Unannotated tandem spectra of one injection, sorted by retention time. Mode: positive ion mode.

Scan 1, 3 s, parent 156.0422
| m/z | rel. int. |
|---|---|
| 72.9378 | 60 |
| 74.0971 | 18 |
| 90.9482 | 28 |
| 108.9585 | 9 |
| 113.9639 | 94 |
| 114.9654 | 8 |
| 115.9642 | 15 |
| 130.0633 | 15 |
| 131.9743 | 64 |
| 156.0421 | 100 |

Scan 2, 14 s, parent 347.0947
| m/z | rel. int. |
|---|---|
| 73.0289 | 9 |
| 85.0291 | 18 |
| 97.0289 | 15 |
| 155.0185 | 9 |
| 173.0289 | 11 |
| 185.0290 | 16 |
| 203.0396 | 19 |
| 221.0494 | 12 |
| 245.0512 | 14 |
| 347.0943 | 100 |

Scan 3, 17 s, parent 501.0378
| m/z | rel. int. |
|---|---|
| 158.9219 | 100 |
| 185.0420 | 9 |
| 203.0522 | 17 |
| 365.1049 | 88 |
| 366.1081 | 8 |
| 381.0790 | 20 |

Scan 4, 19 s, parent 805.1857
| m/z | rel. int. |
|---|---|
| 198.9852 | 100 |
| 216.9952 | 20 |
| 228.9960 | 27 |
| 240.9957 | 65 |
| 245.0503 | 20 |
| 259.0064 | 32 |
| 283.0055 | 28 |
| 301.0162 | 69 |
| 343.0275 | 44 |
| 463.0690 | 86 |

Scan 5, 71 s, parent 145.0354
| m/z | rel. int. |
|---|---|
| 84.9602 | 11 |
| 85.0289 | 4 |
| 97.0081 | 8 |
| 99.0446 | 7 |
| 122.0195 | 100 |
| 145.0357 | 4 |

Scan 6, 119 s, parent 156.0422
| m/z | rel. int. |
|---|---|
| 72.9378 | 77 |
| 74.0971 | 19 |
| 90.9482 | 22 |
| 113.9639 | 88 |
| 114.9661 | 10 |
| 115.9642 | 20 |
| 130.0629 | 14 |
| 131.9744 | 56 |
| 133.9748 | 9 |
| 156.0420 | 100 |

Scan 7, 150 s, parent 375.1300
| m/z | rel. int. |
|---|---|
| 66.4202 | 5 |
| 77.7738 | 5 |
| 79.4369 | 5 |
| 87.1654 | 6 |
| 103.7244 | 5 |
| 108.5373 | 6 |
| 259.0826 | 11 |
| 290.6571 | 7 |
| 293.4832 | 5 |
| 375.1296 | 100 |

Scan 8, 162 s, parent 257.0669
| m/z | rel. int. |
|---|---|
| 72.0814 | 10 |
| 74.0975 | 7 |
| 140.0681 | 100 |
| 186.0665 | 12 |
| 230.0558 | 9 |
| 234.9512 | 6 |
| 240.2323 | 7 |
| 243.0061 | 5 |
| 257.0665 | 39 |

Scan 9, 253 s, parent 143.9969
| m/z | rel. int. |
|---|---|
| 79.0184 | 13 |
| 84.9602 | 48 |
| 88.0236 | 11 |
| 97.0080 | 13 |
| 102.9707 | 13 |
| 120.0238 | 14 |
| 120.9811 | 6 |
| 121.9662 | 7 |
| 122.0194 | 100 |

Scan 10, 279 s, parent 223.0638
| m/z | rel. int. |
|---|---|
| 74.0234 | 10 |
| 84.9604 | 11 |
| 176.9803 | 100 |
| 185.1262 | 11 |
| 194.9911 | 25 |
| 199.9964 | 85 |
| 223.0630 | 41 |

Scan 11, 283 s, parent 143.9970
| m/z | rel. int. |
|---|---|
| 79.0184 | 10 |
| 84.9602 | 56 |
| 88.0236 | 9 |
| 97.0080 | 11 |
| 102.9706 | 15 |
| 120.0238 | 11 |
| 120.9810 | 8 |
| 121.9664 | 9 |
| 122.0194 | 100 |
| 134.0122 | 4 |

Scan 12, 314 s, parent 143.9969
| m/z | rel. int. |
|---|---|
| 56.9655 | 6 |
| 79.0184 | 28 |
| 84.9602 | 60 |
| 88.0236 | 22 |
| 97.0079 | 10 |
| 102.9705 | 15 |
| 120.0237 | 9 |
| 120.9809 | 9 |
| 121.9662 | 12 |
| 122.0193 | 100 |

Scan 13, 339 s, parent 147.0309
| m/z | rel. int. |
|---|---|
| 55.0245 | 5 |
| 64.9279 | 10 |
| 97.0077 | 8 |
| 111.9949 | 6 |
| 122.0193 | 10 |
| 123.9644 | 54 |
| 124.0150 | 100 |
| 130.0289 | 23 |
| 142.0252 | 14 |
| 147.0308 | 11 |

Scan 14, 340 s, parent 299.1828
| m/z | rel. int. |
|---|---|
| 60.0451 | 8 |
| 95.0859 | 6 |
| 196.9896 | 6 |
| 225.7893 | 5 |
| 253.1754 | 9 |
| 282.2797 | 10 |
| 299.1823 | 100 |

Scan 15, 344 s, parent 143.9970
| m/z | rel. int. |
|---|---|
| 56.9655 | 9 |
| 79.0185 | 45 |
| 84.9602 | 79 |
| 88.0237 | 37 |
| 97.0080 | 12 |
| 102.9706 | 18 |
| 120.0239 | 9 |
| 120.9810 | 9 |
| 121.9663 | 25 |
| 122.0194 | 100 |

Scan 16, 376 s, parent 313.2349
| m/z | rel. int. |
|---|---|
| 84.9600 | 9 |
| 240.0364 | 6 |
| 313.2355 | 100 |

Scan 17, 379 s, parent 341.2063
| m/z | rel. int. |
|---|---|
| 62.9825 | 13 |
| 179.7994 | 5 |
| 323.1965 | 24 |
| 341.2061 | 100 |

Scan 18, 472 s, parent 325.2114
| m/z | rel. int. |
|---|---|
| 95.0542 | 8 |
| 269.0262 | 9 |
| 325.2103 | 100 |

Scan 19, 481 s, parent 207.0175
| m/z | rel. int. |
|---|---|
| 84.9602 | 5 |
| 115.9643 | 100 |
| 116.9723 | 8 |
| 133.9746 | 50 |
| 156.9907 | 8 |
| 165.1135 | 5 |
| 165.9911 | 7 |
| 184.0015 | 17 |

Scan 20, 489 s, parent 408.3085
| m/z | rel. int. |
|---|---|
| 81.0191 | 100 |
| 94.0268 | 41 |
| 108.0418 | 10 |
| 136.0732 | 11 |
| 150.0887 | 12 |
| 178.1197 | 16 |
| 206.1519 | 19 |
| 221.1751 | 17 |
| 250.1780 | 66 |
| 266.1721 | 20 |

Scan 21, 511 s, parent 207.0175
| m/z | rel. int. |
|---|---|
| 115.9643 | 100 |
| 116.9727 | 6 |
| 133.9746 | 53 |
| 156.9906 | 8 |
| 165.1137 | 6 |
| 165.9909 | 9 |
| 184.0016 | 16 |

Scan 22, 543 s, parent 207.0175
| m/z | rel. int. |
|---|---|
| 115.9643 | 100 |
| 116.9724 | 6 |
| 133.9746 | 49 |
| 156.9901 | 6 |
| 165.1135 | 7 |
| 165.9907 | 6 |
| 184.0014 | 16 |

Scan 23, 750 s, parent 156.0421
| m/z | rel. int. |
|---|---|
| 72.9378 | 79 |
| 74.0970 | 11 |
| 90.9481 | 25 |
| 108.9584 | 7 |
| 113.9639 | 100 |
| 114.9659 | 10 |
| 115.9640 | 14 |
| 131.9743 | 59 |
| 133.9747 | 9 |
| 156.0420 | 57 |

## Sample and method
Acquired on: Q Exactive
Study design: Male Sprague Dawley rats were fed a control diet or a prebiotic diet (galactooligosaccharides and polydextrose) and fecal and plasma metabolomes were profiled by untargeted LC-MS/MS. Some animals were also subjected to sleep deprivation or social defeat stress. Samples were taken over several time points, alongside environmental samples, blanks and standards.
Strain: Sprague Dawley
Extract: methanol-water methanol-water (1:1)
Method: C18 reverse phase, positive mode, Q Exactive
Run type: medium control
Study: ONR Primary - Stool and Plasma
Tags: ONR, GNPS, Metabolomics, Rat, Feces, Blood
